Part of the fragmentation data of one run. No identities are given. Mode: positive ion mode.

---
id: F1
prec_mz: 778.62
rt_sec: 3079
mz: [167.0339,168.0369,175.1330,184.0735,223.0628,225.0428,227.2006,233.1742,241.1798,255.2316,259.1910,285.0097,299.0613,300.0622,307.2621,309.2786,342.2992,355.0697,356.0694,357.0669,359.0304,360.0284]
intensity: [100,7,36,68,9,8,34,17,28,18,15,22,20,9,7,8,7,23,9,6,19,12]

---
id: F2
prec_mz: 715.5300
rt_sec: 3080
mz: [149.0234,157.1224,159.1380,167.0339,175.1329,176.1364,184.0733,191.1431,227.2005,228.2039,233.1745,251.1856,262.2529,263.2567,291.2152,307.2635,309.2270,447.2929,505.3318,508.5090,621.4189,679.4567]
intensity: [66,40,10,7,100,11,31,8,64,7,47,7,78,17,10,9,7,8,7,15,9,7]

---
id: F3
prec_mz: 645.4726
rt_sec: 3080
mz: [149.0233,157.1223,159.1380,175.1329,176.1361,184.0734,227.2005,233.1741,255.2321,264.2685,265.2722,278.2841,279.2874,291.2163,292.2994,362.1406,376.2508,413.2659,474.3118,505.3331,563.3741,621.4179]
intensity: [15,21,5,50,4,4,17,16,10,23,6,100,24,4,7,5,6,4,4,4,5,4]

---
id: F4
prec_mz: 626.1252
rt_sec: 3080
mz: [149.0234,150.0267,157.1223,159.1378,167.0334,175.1329,176.1362,223.0635,225.0424,227.2004,233.1748,264.2679,278.2837,283.2626,285.0100,291.2155,299.0616,355.0702,532.3669,533.3669,550.3767,563.3779]
intensity: [100,10,36,8,12,81,10,7,7,88,30,13,23,8,16,6,11,15,14,12,9,7]

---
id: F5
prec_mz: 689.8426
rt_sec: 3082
mz: [149.0233,157.1222,159.1377,171.1379,175.1329,176.1360,184.0734,227.2002,233.1743,255.2317,276.2684,278.2838,279.2877,290.2839,291.2168,291.2877,292.2988,304.2991,311.2936,413.2646,547.4717,548.4765]
intensity: [34,30,7,6,79,7,25,33,32,17,7,58,8,100,9,21,11,13,10,9,26,12]

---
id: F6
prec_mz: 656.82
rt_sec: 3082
mz: [149.0236,157.1224,173.1324,175.1330,176.1363,195.0839,199.1693,227.2005,233.1747,278.2842,290.2851,309.2791,357.2420,358.1951,389.1597,390.1665,391.1681,416.1478,430.2162,462.1890,463.1926,464.1886]
intensity: [17,44,87,100,13,18,12,40,45,14,17,13,21,12,53,49,11,16,15,71,27,11]

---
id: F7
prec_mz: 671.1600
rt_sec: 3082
mz: [149.0234,157.1224,175.1329,176.1359,227.2001,228.2036,233.1750,234.1770,239.2370,251.1845,257.2480,290.2839,299.0597,360.0279,385.2938,460.3615,502.3600,532.3678,533.3641,548.3479,549.3599,551.3751]
intensity: [85,39,90,10,100,6,47,6,23,7,7,59,8,6,22,8,7,13,23,14,7,10]

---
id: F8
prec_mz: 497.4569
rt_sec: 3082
mz: [55.0551,57.0343,57.0708,59.0500,67.0550,69.0706,71.0863,81.0705,83.0862,87.0447,95.0861,96.0895,96.9957,97.1017,109.1015,111.1172,121.1014,123.1170,135.1169,137.1324,149.1325,227.2003]
intensity: [11,10,19,55,32,39,15,68,44,12,100,9,11,48,74,24,13,27,16,13,11,11]

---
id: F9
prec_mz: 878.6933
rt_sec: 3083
mz: [67.0551,69.0707,71.0863,81.0705,83.0861,87.0446,89.0603,95.0861,97.0653,97.1017,109.1015,115.0757,117.0913,149.0233,227.2004,228.2040,255.2322,283.2628,284.2665,309.2784,310.2819,311.2864]
intensity: [2,4,3,4,4,4,4,5,2,3,3,2,3,3,100,14,2,13,2,58,15,2]

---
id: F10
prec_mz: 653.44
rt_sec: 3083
mz: [135.0806,149.0234,157.1223,159.1384,171.1383,175.1329,176.1356,184.0738,223.0638,227.2005,233.1748,243.0874,244.0906,278.2835,285.0104,290.2856,291.2165,307.2620,309.2790,340.3576,355.0703,621.4213]
intensity: [14,37,42,6,14,100,11,6,14,71,42,65,6,5,7,22,5,6,12,14,6,5]

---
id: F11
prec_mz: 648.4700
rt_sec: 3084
mz: [184.0733,199.1692,227.2004,228.2039,233.1744,234.1781,255.2317,256.2345,264.2685,265.2718,278.2838,279.2874,283.1745,283.2629,284.2660,291.2161,307.2633,309.2271,362.1386,367.2671,401.2105,509.4555]
intensity: [6,27,100,15,29,4,96,17,33,7,41,11,4,42,9,7,4,6,4,5,4,10]

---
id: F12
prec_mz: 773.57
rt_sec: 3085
mz: [175.1330,176.1361,184.0734,225.0428,227.2007,233.1746,234.1778,291.2155,299.0612,301.1405,307.2619,309.2268,309.2782,342.3006,354.2985,365.2094,383.2032,413.2662,414.2695,464.3125,587.4424,737.5011]
intensity: [100,12,38,8,19,48,8,12,12,12,14,9,9,13,9,11,22,53,19,7,8,8]

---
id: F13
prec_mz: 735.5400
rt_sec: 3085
mz: [157.1224,159.1379,167.0340,173.1328,174.9922,175.1329,184.0734,185.0769,186.0774,227.2005,233.1746,251.0003,255.2318,297.2570,307.2627,313.2733,326.2832,327.2893,413.2660,551.5031,563.5020,564.5055]
intensity: [7,2,3,2,6,18,100,9,2,12,7,3,6,2,2,4,2,2,5,2,4,2]

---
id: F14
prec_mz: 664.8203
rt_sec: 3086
mz: [149.0235,157.1223,175.1330,184.0734,227.2006,233.1746,264.2684,265.2719,266.2842,278.2840,279.2874,280.2908,291.2161,292.2993,293.3029,340.3565,359.0284,439.2031,495.2663,496.2694,523.4724,524.4761]
intensity: [8,14,30,5,10,12,23,6,5,100,41,6,3,9,4,9,11,4,12,4,21,10]

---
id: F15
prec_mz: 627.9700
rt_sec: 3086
mz: [149.0234,150.0269,157.1224,159.1377,167.0340,175.1330,176.1365,184.0731,227.2005,228.2035,233.1745,264.2686,278.2837,283.2629,285.0094,299.0613,355.0696,359.0289,503.3524,532.3653,533.3687,550.3769]
intensity: [81,8,34,6,9,63,9,5,100,16,28,17,37,5,10,9,15,8,5,12,14,7]

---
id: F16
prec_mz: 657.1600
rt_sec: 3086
mz: [149.0234,157.1224,173.1324,174.1357,175.1329,195.0839,199.1691,227.2004,233.1745,278.2839,290.2840,309.2787,357.2417,389.1602,390.1667,391.1680,430.2175,447.2929,462.1889,463.1926,505.3346,621.4174]
intensity: [11,37,100,13,92,15,13,36,39,17,14,15,27,40,42,12,14,12,67,21,12,11]

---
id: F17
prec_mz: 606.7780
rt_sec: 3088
mz: [133.0861,149.0231,157.1223,159.1379,171.1383,175.1328,176.1367,184.0738,227.2003,228.2037,233.1744,255.2315,256.2350,265.9615,266.9572,291.2163,309.2274,383.1416,439.2021,475.3173,495.2672,579.2576]
intensity: [11,14,30,6,4,71,6,6,100,30,25,96,41,6,9,6,5,5,12,6,7,7]

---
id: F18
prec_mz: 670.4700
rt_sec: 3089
mz: [149.0233,157.1223,175.1328,223.0631,227.2004,233.1744,236.1498,254.0958,285.0095,290.2841,340.3555,359.0280,360.0277,446.3460,460.3637,476.3316,532.3663,533.3687,548.3516,549.3566,550.3787,551.3804]
intensity: [64,44,100,15,80,59,13,18,17,34,13,15,16,19,18,13,38,32,39,13,24,24]

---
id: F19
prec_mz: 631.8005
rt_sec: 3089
mz: [133.0860,149.0232,157.1222,159.1379,167.0338,173.1174,175.1328,176.1362,199.1690,227.2003,228.2037,233.1745,255.2316,264.2679,283.2627,291.2141,309.2266,362.1391,413.2653,447.2911,505.3336,621.4189]
intensity: [11,51,43,8,6,6,100,10,14,28,9,42,21,10,17,7,7,7,10,7,6,7]

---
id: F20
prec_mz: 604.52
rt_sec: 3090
mz: [133.0858,149.0232,157.1224,175.1329,176.1360,213.1454,227.2004,228.2038,233.1743,250.2526,255.2316,256.2349,257.2385,362.1405,413.2662,418.2503,419.2538,474.3128,475.3162,476.3199,530.3759,531.3804]
intensity: [2,3,6,14,2,2,95,15,6,1,100,19,1,1,2,5,1,27,10,2,7,3]

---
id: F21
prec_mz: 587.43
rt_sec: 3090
mz: [149.0232,157.1224,174.0721,175.1328,227.2005,228.2037,233.1747,255.2317,256.2349,264.0651,306.1262,362.1417,362.1876,363.1907,413.2656,418.2503,419.2541,474.3130,475.3162,476.3197,530.3755,531.3784]
intensity: [3,8,2,17,63,12,5,65,12,2,2,2,7,2,5,31,10,100,34,7,11,5]

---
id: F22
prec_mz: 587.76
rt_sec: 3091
mz: [133.0858,149.0233,157.1224,175.1329,227.2003,228.2040,233.1743,255.2315,256.2347,362.1403,362.1871,363.1918,413.2647,418.2501,419.2521,420.2564,464.3149,474.3126,475.3163,476.3204,530.3756,531.3816]
intensity: [1,4,9,20,68,14,7,70,13,2,8,2,6,32,10,2,2,100,38,8,10,5]

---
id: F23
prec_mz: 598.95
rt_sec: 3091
mz: [133.0862,149.0233,157.1223,159.1379,167.0339,173.1169,175.1328,176.1364,227.2002,233.1746,234.1779,251.1847,255.2312,291.2155,309.2279,367.2703,413.2680,447.2925,471.3020,505.3341,527.3652,563.3762]
intensity: [8,37,45,9,5,6,100,9,10,34,5,6,11,6,7,7,7,7,5,8,5,8]

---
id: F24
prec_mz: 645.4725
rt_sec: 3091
mz: [149.0236,157.1223,159.1379,173.1176,175.1329,176.1363,184.0733,227.2008,233.1745,255.2313,264.2675,265.2716,278.2838,279.2879,283.2617,291.2874,292.2991,362.2350,376.2491,389.2508,420.1846,447.2943]
intensity: [14,30,4,3,70,10,8,13,24,3,20,3,100,25,3,3,4,3,3,3,3,3]

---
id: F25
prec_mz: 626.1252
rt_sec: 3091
mz: [133.0861,149.0233,157.1224,159.1380,167.0341,173.1172,175.1328,223.0629,227.2005,233.1742,264.2673,278.2833,285.0109,299.0612,355.0699,359.0294,367.2674,495.2643,502.3571,532.3665,533.3629,550.3763]
intensity: [6,89,43,6,10,5,94,10,100,38,12,25,9,12,24,6,6,17,11,27,21,6]

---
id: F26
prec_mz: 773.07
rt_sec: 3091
mz: [167.0341,173.1173,175.1329,176.1360,184.0735,225.0423,227.2004,233.1745,234.1779,251.1851,291.2158,299.0598,301.1418,307.2628,309.2269,342.3028,367.2677,383.2030,413.2655,414.2693,563.3759,737.5015]
intensity: [6,7,100,10,40,7,21,47,6,7,12,8,15,18,8,5,8,11,54,17,3,5]

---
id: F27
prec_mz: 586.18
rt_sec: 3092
mz: [133.0863,149.0233,157.1223,175.1328,227.2004,228.2036,233.1743,255.2316,256.2354,264.0655,362.1425,362.1866,418.2500,419.2544,474.3127,475.3160,476.3178,530.3748,531.3787]
intensity: [2,7,7,16,77,9,6,52,6,2,1,6,31,9,100,34,5,11,5]

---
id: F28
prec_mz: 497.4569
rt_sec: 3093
mz: [55.0551,57.0707,59.0500,67.0550,69.0707,71.0863,81.0705,83.0862,87.0447,93.0704,95.0861,96.9957,97.1017,107.0857,109.1016,111.1172,121.1014,123.1171,135.1169,137.1326,149.1326,163.1480]
intensity: [13,15,46,34,43,12,71,51,10,8,100,9,50,8,72,26,15,31,19,11,13,8]

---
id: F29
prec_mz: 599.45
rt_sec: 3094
mz: [133.0862,149.0234,157.1225,158.1257,159.1379,173.1172,175.1329,176.1362,227.2002,233.1746,234.1781,251.1850,255.2317,291.2159,309.2270,362.1378,389.2509,413.2639,447.2929,505.3333,527.3635,563.3747]
intensity: [8,29,45,5,9,7,100,8,13,37,5,6,14,8,5,5,10,8,12,11,5,11]

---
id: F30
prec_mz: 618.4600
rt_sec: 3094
mz: [133.0858,149.0234,157.1224,159.1378,173.1173,175.1329,176.1361,184.0733,227.2002,233.1743,251.1851,264.2685,291.2153,309.2259,367.2672,447.2930,464.3109,505.3314,563.3777,572.5396,573.5452,574.5497]
intensity: [7,12,46,9,3,100,12,14,10,33,4,4,8,8,4,7,4,4,10,8,4,3]

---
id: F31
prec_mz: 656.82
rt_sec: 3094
mz: [149.0234,157.1224,173.1324,175.1329,195.0840,199.1691,227.2004,233.1746,278.2838,290.2837,291.2156,309.2278,309.2784,357.2422,389.1595,390.1667,391.1716,416.1466,430.2181,462.1894,463.1918,464.1875]
intensity: [15,41,51,100,14,17,33,43,17,16,10,10,21,16,39,39,11,11,10,62,22,9]

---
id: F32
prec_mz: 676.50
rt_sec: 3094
mz: [149.0234,157.1224,173.1324,174.1358,175.1329,199.1694,227.2003,233.1744,264.2684,265.2703,278.2839,279.2872,290.2838,291.2874,292.2994,309.2777,310.2794,340.3565,357.2426,537.4858,546.5248,547.5267]
intensity: [15,20,38,7,48,19,6,21,41,7,100,24,96,18,17,20,9,6,13,7,9,5]

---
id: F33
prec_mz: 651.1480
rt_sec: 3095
mz: [149.0234,157.1224,159.1380,171.1378,175.1329,176.1364,184.0736,199.1690,227.2006,233.1747,234.1786,243.0876,251.1854,255.2315,264.2688,283.2627,284.2652,291.2174,299.0603,309.2267,340.3574,383.8861]
intensity: [19,39,8,9,100,10,7,12,19,45,6,24,6,6,12,12,7,9,7,6,12,6]

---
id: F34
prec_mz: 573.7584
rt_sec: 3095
mz: [133.0859,149.0234,157.1223,158.1260,159.1375,175.1329,176.1363,182.1902,185.0784,233.1746,234.1785,282.2792,283.2613,284.2662,291.2159,309.2278,312.2968,362.1416,389.2504,413.2653,464.3133,465.4295]
intensity: [10,20,49,5,8,100,10,17,8,32,5,6,9,9,7,6,7,6,5,19,11,5]

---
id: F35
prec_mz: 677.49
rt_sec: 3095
mz: [149.0233,157.1224,173.1324,175.1329,199.1690,233.1747,264.2684,265.2721,266.2844,278.2839,279.2875,290.2838,291.2870,292.2993,296.2950,310.2770,340.3571,357.2418,376.2500,537.4875,546.5245,675.4255]
intensity: [4,6,6,16,3,7,20,4,3,100,10,37,9,18,2,3,5,2,3,4,7,2]

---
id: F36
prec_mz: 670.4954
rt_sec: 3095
mz: [149.0234,157.1224,175.1328,227.2004,233.1744,236.1488,240.0802,254.0961,285.0090,290.2841,291.2154,310.1576,340.3569,446.3460,476.3283,502.3551,532.3684,533.3703,548.3514,549.3568,550.3768,551.3777]
intensity: [74,40,100,91,42,10,12,14,12,29,11,10,11,15,17,10,31,27,33,15,22,15]

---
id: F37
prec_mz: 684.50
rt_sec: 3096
mz: [144.1018,149.0232,157.1222,162.1123,175.1328,233.1745,278.2838,279.2872,285.0092,299.0612,336.3254,337.3286,355.0695,359.0273,460.3614,577.5385,604.5265,605.5309,620.6151,664.6070,665.6119,682.6116]
intensity: [11,42,19,46,42,21,100,73,17,13,16,14,13,21,11,22,23,12,14,33,12,11]

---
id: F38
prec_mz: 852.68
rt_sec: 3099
mz: [184.0734,225.0422,227.2004,228.2037,255.2316,256.2348,283.2628,284.2661,285.0094,285.2688,286.0088,299.0611,355.0695,356.0674,357.0684,359.0279,360.0288,361.0256]
intensity: [1,1,90,14,79,13,100,19,3,1,1,3,4,1,1,4,2,1]

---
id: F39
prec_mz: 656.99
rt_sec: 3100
mz: [149.0233,157.1223,159.1377,173.1327,175.1329,176.1361,195.0838,199.1690,227.2003,233.1745,278.2839,290.2834,291.2159,292.3000,309.2782,357.2418,389.1600,390.1665,462.1882,463.1917,505.3331,621.4190]
intensity: [11,45,11,28,100,12,12,17,39,51,14,22,9,8,18,9,25,24,42,15,10,9]

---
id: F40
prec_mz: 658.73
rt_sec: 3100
mz: [149.0232,157.1222,173.1322,175.1329,176.1361,195.0834,199.1690,227.2004,233.1747,264.2684,278.2841,290.2839,309.2788,357.2420,389.1592,389.2502,390.1672,447.2917,462.1885,463.1918,505.3348,621.4130]
intensity: [8,24,24,57,6,6,9,16,23,48,27,100,9,9,10,7,11,8,14,6,8,9]

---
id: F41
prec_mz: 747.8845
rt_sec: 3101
mz: [157.1224,167.0338,175.1329,184.0734,185.0769,186.0776,195.0029,195.0838,196.0871,227.2004,233.1747,307.2626,309.2785,386.1365,387.1397,494.1946,526.1614,549.2488,550.2538,551.2562,552.2546,561.4884]
intensity: [6,3,17,100,15,5,4,13,4,4,8,3,8,3,3,3,3,3,9,9,4,3]

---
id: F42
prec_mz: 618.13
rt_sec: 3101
mz: [133.0861,149.0235,157.1223,158.1256,159.1381,173.1172,175.1329,176.1364,184.0734,227.2002,233.1745,234.1783,251.1854,291.2162,309.2268,367.2681,389.2513,447.2878,505.3338,554.5341,563.3751,572.5397]
intensity: [8,17,45,4,8,5,100,11,9,12,36,6,5,7,6,6,5,5,7,4,6,8]

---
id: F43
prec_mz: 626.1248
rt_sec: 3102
mz: [133.0860,149.0234,150.0269,157.1223,167.0341,175.1330,176.1361,184.0733,223.0631,227.2005,233.1745,264.2679,278.2834,283.2624,285.0099,291.2159,299.0607,355.0693,359.0263,439.2042,495.2652,532.3657]
intensity: [8,100,10,47,13,99,9,12,9,89,39,15,17,8,14,8,13,16,8,14,13,13]

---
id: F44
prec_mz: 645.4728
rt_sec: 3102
mz: [149.0234,157.1224,159.1385,175.1329,176.1360,184.0734,227.2006,233.1742,256.2637,262.2525,264.2682,278.2840,279.2875,280.2624,291.2161,292.2987,362.1421,474.3116,500.4844,501.4854,505.3336,621.4166]
intensity: [27,35,8,77,7,10,16,29,7,11,33,100,26,7,6,11,8,7,13,11,7,8]

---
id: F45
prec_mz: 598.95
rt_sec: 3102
mz: [133.0862,149.0233,157.1223,158.1257,159.1380,167.0337,173.1172,175.1329,176.1364,193.1433,227.2003,233.1746,251.1848,255.2321,291.2168,309.2274,367.2678,411.2811,413.2672,471.3010,527.3674,563.3727]
intensity: [9,40,46,5,9,6,6,100,10,5,11,44,7,13,11,7,7,7,6,21,7,6]

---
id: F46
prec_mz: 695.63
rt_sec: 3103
mz: [149.0234,157.0861,157.1223,162.1124,175.1329,233.1746,264.2682,266.2841,278.2840,279.2873,292.2994,336.3258,352.3208,380.3155,422.3624,516.5139,590.5508,591.5546,633.6292,677.6187,678.6218,695.6298]
intensity: [29,11,12,32,35,18,6,10,100,22,14,14,10,9,6,7,18,9,10,28,15,12]

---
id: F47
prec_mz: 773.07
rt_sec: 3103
mz: [167.0339,175.1329,176.1365,184.0734,215.1641,225.0421,227.2003,233.1746,234.1777,251.1847,291.2166,299.0618,301.1415,302.1435,307.2628,309.2259,329.1761,383.2041,413.2660,414.2684,464.3135,679.4581]
intensity: [7,100,10,50,6,8,20,48,8,8,10,8,19,6,15,6,6,22,69,24,6,7]

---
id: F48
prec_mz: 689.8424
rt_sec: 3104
mz: [149.0233,150.0266,157.1223,159.1377,167.0341,175.1329,176.1362,184.0733,227.2006,233.1745,276.2686,278.2840,290.2839,291.2173,291.2874,292.2995,301.1414,304.2994,413.2664,547.4720,549.4861,558.5227]
intensity: [54,9,35,9,7,89,9,25,18,38,8,52,100,9,13,12,6,15,8,9,7,7]

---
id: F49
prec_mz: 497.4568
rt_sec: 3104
mz: [55.0550,57.0344,57.0707,59.0500,67.0550,69.0707,71.0863,81.0705,83.0862,87.0446,95.0861,97.1017,104.0711,106.0867,109.1015,111.1172,117.0912,121.1014,122.0813,123.1171,135.1167,227.2004]
intensity: [11,15,17,100,25,31,15,54,34,20,76,34,17,12,52,18,11,13,16,22,13,16]

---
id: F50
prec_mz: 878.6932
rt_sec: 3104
mz: [67.0549,69.0706,71.0862,73.0289,81.0704,83.0861,85.1019,87.0446,89.0603,95.0861,97.1017,99.0809,107.0860,109.1015,113.0601,115.0757,117.0913,149.0235,227.2004,228.2037,309.2784,310.2818]
intensity: [2,4,3,2,5,5,2,5,5,5,3,2,2,3,2,4,4,4,100,15,67,15]

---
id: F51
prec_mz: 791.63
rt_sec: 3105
mz: [175.1328,184.0732,227.2003,228.2036,233.1745,255.2315,256.2347,257.2377,283.2627,284.2661,307.2619,340.3568]
intensity: [6,5,27,4,3,100,18,1,28,6,1,2]

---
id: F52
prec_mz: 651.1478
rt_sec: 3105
mz: [149.0231,157.1223,158.1257,159.1380,171.1379,175.1329,176.1361,177.1125,184.0732,223.0632,227.2001,233.1747,243.0867,251.1859,264.2675,268.9499,278.2842,286.9618,291.2160,307.2628,309.2787,340.3575]
intensity: [18,36,6,11,8,100,9,3,7,7,16,42,16,6,8,10,6,3,7,4,4,12]

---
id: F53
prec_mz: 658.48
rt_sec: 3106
mz: [149.0233,157.1223,159.1381,173.1325,175.1329,176.1363,195.0835,227.2004,233.1747,264.2684,278.2839,290.2838,292.2997,389.1604,389.2481,390.1665,447.2934,462.1891,463.1928,505.3339,563.3773,621.4172]
intensity: [11,33,7,17,74,9,8,18,30,45,36,100,7,15,8,15,10,18,7,9,9,12]

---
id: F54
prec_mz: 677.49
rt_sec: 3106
mz: [149.0234,157.1223,173.1322,175.1328,233.1750,264.2682,265.2709,266.2838,278.2839,279.2874,290.2839,291.2874,292.2992,293.3032,310.2748,340.3568,376.2506,523.4780,537.4877,538.4928,546.5240,564.5342]
intensity: [4,7,3,16,6,18,3,5,100,15,39,13,22,3,3,4,4,2,15,4,7,2]

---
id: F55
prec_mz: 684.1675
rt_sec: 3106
mz: [149.0233,157.1223,162.1125,175.1329,227.2005,233.1742,236.1494,278.2837,279.2870,285.0090,290.2842,299.0616,355.0677,359.0275,442.3517,458.3459,460.3621,602.5135,603.5136,604.5267,605.5300,664.6069]
intensity: [91,47,18,100,17,45,21,43,28,14,13,20,16,42,17,21,32,24,14,61,20,15]

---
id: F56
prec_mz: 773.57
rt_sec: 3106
mz: [173.1171,175.1328,176.1363,184.0733,227.2003,233.1745,234.1773,291.2159,299.0601,301.1405,307.2619,309.2267,329.1774,359.0264,367.2678,383.2024,413.2652,414.2692,447.2921,478.3271,621.4171,679.4596]
intensity: [7,100,11,50,13,42,8,9,9,16,16,8,9,9,7,20,62,24,7,7,7,7]

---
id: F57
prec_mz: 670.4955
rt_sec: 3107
mz: [149.0233,157.1223,159.1380,175.1329,176.1362,225.0421,227.2003,233.1745,236.1492,276.2686,285.0100,290.2838,291.2170,299.0608,340.3566,355.0687,359.0276,360.0280,361.0263,446.3457,460.3620,548.3525]
intensity: [58,40,9,100,10,8,76,44,11,11,11,63,11,13,8,9,14,10,15,19,11,8]

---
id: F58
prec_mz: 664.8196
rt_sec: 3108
mz: [149.0233,157.1223,175.1329,176.1363,184.0734,227.2004,233.1744,264.2684,265.2725,278.2839,279.2872,280.2961,292.2993,293.3028,340.3571,359.0277,439.2025,495.2660,496.2676,523.4720,524.4756,525.4791]
intensity: [12,21,49,6,12,14,21,26,7,100,29,6,20,6,14,12,6,16,7,61,29,7]

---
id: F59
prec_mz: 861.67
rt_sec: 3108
mz: [184.0733,225.0432,227.2005,228.2038,229.2070,233.1746,299.0616,307.2632,309.2786,310.2818,311.2859,340.3571,341.3604,413.2674,859.6386]
intensity: [2,2,100,14,1,2,2,2,87,19,2,2,1,2,2]

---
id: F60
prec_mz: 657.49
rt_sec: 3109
mz: [149.0233,157.1223,159.1380,173.1326,175.1329,176.1363,195.0837,227.2003,233.1744,278.2837,290.2836,291.2154,389.1599,390.1666,430.2177,447.2922,462.1886,463.1933,464.1884,505.3315,563.3769,621.4191]
intensity: [12,41,10,14,100,12,10,37,45,20,30,9,25,23,8,11,37,13,8,11,10,10]

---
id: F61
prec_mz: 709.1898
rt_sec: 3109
mz: [149.0232,157.1223,159.1380,162.1124,175.1329,176.1361,184.0733,185.0770,186.0779,227.2003,233.1744,278.2840,290.2835,291.2168,307.2635,377.3161,378.2988,413.2666,536.5394,537.4825,649.6255,693.6136]
intensity: [5,8,2,9,22,2,100,16,4,10,10,7,2,2,2,2,3,4,3,2,2,16]

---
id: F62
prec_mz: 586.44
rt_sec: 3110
mz: [149.0232,157.1220,175.1327,227.2004,228.2038,233.1753,255.2317,256.2350,324.2090,362.1871,413.2668,418.2503,419.2537,420.2573,472.3072,474.3127,475.3160,476.3189,530.3749,531.3795]
intensity: [3,4,9,29,3,3,18,2,1,6,1,32,8,1,1,100,34,5,11,5]

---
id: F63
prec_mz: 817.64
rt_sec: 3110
mz: [175.1330,184.0731,223.0636,225.0428,227.2003,228.2036,239.0944,283.0179,285.0092,286.0094,299.0613,300.0618,309.2784,310.2816,311.2852,344.9759,355.0693,356.0704,359.0279,360.0283,427.2459,429.2615]
intensity: [4,3,2,4,100,15,3,3,12,3,16,4,91,20,2,3,12,3,14,3,2,2]

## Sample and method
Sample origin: Theonella swinhoei
Acquired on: Q Exactive
Strain: yellow chemotype
Material: whole sponge
Data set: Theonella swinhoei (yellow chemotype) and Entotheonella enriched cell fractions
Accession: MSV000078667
